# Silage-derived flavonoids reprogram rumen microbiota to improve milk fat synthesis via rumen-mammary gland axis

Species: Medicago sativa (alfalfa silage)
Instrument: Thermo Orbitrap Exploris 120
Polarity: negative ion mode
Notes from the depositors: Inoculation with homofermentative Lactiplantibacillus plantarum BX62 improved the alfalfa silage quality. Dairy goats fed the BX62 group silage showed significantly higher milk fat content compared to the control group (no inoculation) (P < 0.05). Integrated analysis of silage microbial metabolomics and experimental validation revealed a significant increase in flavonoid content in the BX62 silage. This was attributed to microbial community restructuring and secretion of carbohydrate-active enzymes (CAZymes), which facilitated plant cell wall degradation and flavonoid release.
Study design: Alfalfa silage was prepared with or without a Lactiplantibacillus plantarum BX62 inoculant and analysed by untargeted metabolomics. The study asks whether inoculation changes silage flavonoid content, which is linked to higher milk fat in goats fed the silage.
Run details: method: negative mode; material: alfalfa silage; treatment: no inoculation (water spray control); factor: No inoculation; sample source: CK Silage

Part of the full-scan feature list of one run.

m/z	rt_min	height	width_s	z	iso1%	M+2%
505.2347	4.13	4.2e6	5	2	58	-
591.3879	4.13	3.9e6	4	1	38	-
353.1953	4.13	3.0e6	5	1	20	-
381.2266	4.13	2.6e6	6	1	25	-
896.4384	4.13	2.4e6	3	2	105	-
349.2131	4.13	2.1e6	11	1	23	-
483.2397	4.13	1.5e6	4	-	-	-
1013.4905	4.13	1.2e6	7	1	55	-
391.2238	4.14	5.2e6	3	-	-	-
377.2078	4.14	3.5e6	3	1	20	28
499.2520	4.14	2.4e6	7	2	50	-
808.4042	4.14	1.3e6	3	2	86	-
341.1507	4.14	1.3e6	3	-	-	-
335.2211	4.14	1.2e6	6	-	-	-
655.8777	4.14	1.0e6	3	-	-	-
309.1689	4.14	1.0e6	7	-	-	-
376.2111	4.15	3.7e6	3	-	-	-
425.2891	4.15	2.3e6	6	1	27	-
299.1849	4.15	1.9e6	5	-	-	-
372.2294	4.15	1.6e6	4	-	-	-
467.2263	4.15	1.2e6	5	-	-	-
396.2736	4.15	1.2e6	5	-	-	-
473.2149	4.15	9.7e5	3	-	-	-
1043.5018	4.15	7.2e6	6	1	58	20
549.3778	4.15	5.4e6	4	1	36	-
531.3665	4.15	5.3e6	5	1	32	-
529.3649	4.15	4.8e6	3	1	30	-
72.6036	4.15	4.6e6	3	-	-	-
267.1589	4.15	3.2e6	5	1	19	-
489.3572	4.15	2.7e6	4	1	43	-
241.1798	4.15	2.6e6	3	-	-	-
556.3832	4.15	2.0e6	3	-	-	-
72.7150	4.15	1.8e6	3	-	-	-
589.3291	4.15	1.6e6	3	2	92	-
725.4456	4.15	1.6e6	4	1	52	-
351.2291	4.15	1.5e6	3	-	-	-
413.2526	4.15	1.4e6	26	-	-	-
354.2260	4.15	1.0e6	3	-	-	-
823.9103	4.16	4.0e6	3	1	24	-
295.1901	4.16	3.8e6	3	1	19	-
521.2463	4.16	2.5e6	8	2	47	-
439.2683	4.16	1.7e6	5	-	-	-
271.1902	4.16	1.6e6	5	-	-	-
167.1069	4.16	1.3e6	3	-	-	-
134.8940	4.16	1.2e6	10	-	-	-
658.9003	4.16	1.2e6	2	-	-	-
283.2630	4.16	3.4e6	124	-	-	-
253.1433	4.16	2.1e6	3	-	-	-
135.0081	4.16	1.6e6	3	-	-	-
803.6008	4.16	1.3e6	5	1	55	-
453.1779	4.17	1.9e6	7	-	-	-
779.4009	4.17	1.4e6	3	2	78	-
1027.4659	4.17	1.3e6	5	1	62	-
329.1510	4.17	1.0e6	2	-	-	-
236.1043	4.18	2.7e6	3	-	-	-
221.1536	4.18	2.0e6	3	-	-	-
603.3879	4.18	1.8e6	3	-	-	-
513.2309	4.18	1.4e6	6	-	-	-
620.4224	4.18	4.0e6	4	-	-	-
209.1537	4.18	1.6e6	3	-	-	-
273.2059	4.18	1.4e6	6	-	-	-
323.6868	4.18	1.3e6	3	-	-	-
421.2188	4.18	1.2e6	5	-	-	-
233.1536	4.18	1.1e6	5	-	-	-
420.2737	4.18	9.8e5	4	-	-	-
520.2398	4.19	7.6e6	5	2	56	-
498.2451	4.19	4.1e6	6	2	48	-
693.3461	4.19	2.7e6	5	1	41	-
283.0406	4.19	2.0e6	5	-	-	-
641.4014	4.19	1.7e6	4	1	42	-
355.2108	4.19	1.6e6	9	-	-	-
605.4034	4.19	1.4e6	3	-	-	-
367.1637	4.19	1.0e6	5	-	-	-
409.1307	4.19	9.6e5	5	-	-	-
735.3930	4.20	6.8e6	5	1	48	15
551.3933	4.20	2.4e6	6	1	42	-
691.4034	4.20	2.1e6	6	1	42	-
639.4447	4.20	1.1e6	6	-	-	-
223.1693	4.20	1.1e6	5	-	-	-
961.6195	4.20	1.1e6	3	1	49	-
427.1258	4.20	9.8e5	5	-	-	-
339.1797	4.20	4.0e6	6	1	22	-
197.1173	4.20	2.6e6	5	-	-	-
643.4166	4.20	2.0e6	3	1	39	-
463.0892	4.20	1.2e6	5	-	-	-
410.2110	4.20	1.1e6	4	2	50	-
959.6060	4.20	9.6e5	4	-	-	-
623.4503	4.21	6.5e6	3	1	37	-
374.2164	4.21	5.2e6	3	1	19	-
449.2526	4.21	5.0e6	3	1	30	-
705.3826	4.21	3.8e6	3	1	39	-
391.2083	4.21	3.0e6	6	-	-	-
323.2210	4.21	1.8e6	5	-	-	-
865.4193	4.21	1.7e6	5	1	60	-
485.7388	4.21	1.3e6	4	2	43	-
645.4315	4.21	1.2e6	3	-	-	-
383.1741	4.21	1.2e6	5	-	-	-
975.6001	4.21	9.6e5	3	1	69	-
369.1797	4.21	9.6e5	3	-	-	-
411.1462	4.21	9.6e5	3	-	-	-
289.1797	4.21	5.4e6	6	1	20	-
457.1880	4.21	2.6e6	5	1	29	-
372.2010	4.21	2.2e6	8	-	-	-
635.4140	4.21	2.2e6	4	1	45	-
165.1277	4.21	1.5e6	3	-	-	-
635.2976	4.21	1.1e6	4	2	74	-
227.1278	4.21	1.1e6	4	-	-	-
455.1573	4.22	5.4e6	6	1	21	-
383.2422	4.22	2.4e6	5	1	31	-
361.1768	4.22	2.2e6	5	-	-	-
382.1980	4.22	1.4e6	3	-	-	-
235.0964	4.22	1.3e6	6	-	-	-
749.3734	4.22	1.2e6	4	-	-	-
381.2625	4.22	9.6e5	5	-	-	-
533.3829	4.23	4.2e6	3	1	33	-
357.2628	4.23	2.9e6	3	1	25	-
353.2318	4.23	2.0e6	5	-	-	-
269.1746	4.23	1.9e6	3	-	-	-
425.7176	4.23	1.7e6	6	-	-	-
513.2514	4.23	1.5e6	4	2	53	-
797.4658	4.23	1.1e6	5	1	43	-
257.1744	4.23	1.1e6	4	-	-	-
197.0962	4.23	3.1e6	3	-	-	-
72.3795	4.23	2.4e6	2	-	-	-
983.5198	4.23	1.5e6	4	-	-	-
265.1798	4.23	1.4e6	5	-	-	-
476.2501	4.23	1.1e6	5	2	53	-
723.4304	4.23	1.0e6	4	-	-	-
211.1694	4.23	1.0e6	2	-	-	-
491.2557	4.24	4.4e6	4	2	65	-
527.3490	4.24	2.6e6	5	1	38	28
617.4033	4.24	2.6e6	2	1	41	-
393.2396	4.24	2.0e6	4	1	21	35
1027.5124	4.24	2.0e6	4	2	62	-
343.1664	4.25	7.7e6	3	1	22	31
209.1173	4.25	6.9e6	3	1	12	-
953.4695	4.25	3.8e6	4	1	56	-
554.3676	4.25	1.8e6	3	1	32	-
408.2735	4.25	1.7e6	7	1	28	-
615.3876	4.25	1.7e6	2	1	41	-
895.4310	4.25	1.6e6	7	-	-	-
397.2213	4.25	1.3e6	3	-	-	-
339.2159	4.25	7.1e6	4	1	19	-
425.2158	4.25	3.6e6	5	1	17	-
72.3796	4.25	2.7e6	2	-	-	-
370.1853	4.25	2.0e6	3	-	-	-
410.2896	4.25	1.6e6	4	1	39	-
969.5072	4.25	1.5e6	3	2	120	-
101.2784	4.25	1.2e6	2	-	-	-
187.1331	4.25	9.6e5	4	-	-	-
397.2576	4.26	4.6e6	3	1	25	-
648.3810	4.26	2.9e6	5	-	-	-
909.4820	4.26	1.9e6	4	1	49	-
425.1467	4.26	1.7e6	5	-	-	-
714.4036	4.26	1.1e6	4	1	52	-
469.0790	4.27	6.6e6	5	1	27	-
424.2084	4.27	6.4e6	4	2	58	-
984.5096	4.27	2.8e6	3	2	102	-
559.3618	4.27	2.7e6	3	1	37	-
515.3724	4.27	1.6e6	3	1	39	-
893.4138	4.27	4.7e6	3	1	50	-
407.1723	4.27	3.5e6	7	-	-	-
485.3255	4.27	2.8e6	3	1	34	-
1006.5132	4.27	1.6e6	7	2	65	-
1013.5303	4.27	1.3e6	4	1	69	-
407.2539	4.27	1.1e6	3	-	-	-
897.4845	4.27	1.1e6	3	-	-	-
800.4252	4.27	1.0e6	3	2	92	-
991.5132	4.27	9.7e5	3	2	128	-
391.2238	4.28	6.9e6	4	1	26	32
506.2607	4.28	5.0e6	4	2	51	-
786.4268	4.28	4.0e6	3	2	90	-
101.2788	4.28	3.3e6	3	-	-	-
807.4137	4.28	3.0e6	4	1	73	-
955.4851	4.28	2.5e6	5	-	-	-
101.3903	4.28	1.5e6	4	-	-	-
527.1779	4.28	1.3e6	5	-	-	-
927.4914	4.29	3.2e6	5	1	53	19
974.4926	4.29	1.6e6	3	-	-	-
297.1331	4.29	1.6e6	5	-	-	-
811.4457	4.29	1.4e6	7	-	-	-
587.3088	4.29	1.2e6	6	-	-	-
399.2007	4.29	9.7e5	6	-	-	-
351.2288	4.29	5.0e6	5	1	18	-
978.0186	4.29	4.0e6	5	1	27	-
1043.4941	4.29	3.8e6	7	1	42	22
942.4648	4.29	3.1e6	1	-	-	-
463.2318	4.29	3.0e6	5	1	32	-
447.2369	4.29	3.0e6	7	-	-	-
1005.5063	4.29	3.0e6	8	-	-	-
337.1641	4.29	2.6e6	4	2	41	-
375.1644	4.29	2.1e6	5	1	26	-
278.9146	4.29	1.8e6	5	-	-	-
971.4788	4.29	1.7e6	4	-	-	-
675.3357	4.29	1.7e6	4	1	44	-
529.2298	4.29	1.5e6	5	1	36	-
423.0703	4.29	1.3e6	5	-	-	-
682.2733	4.29	1.2e6	8	-	-	-
1042.9980	4.29	1.1e6	4	-	-	-
808.9233	4.29	1.0e6	4	-	-	-
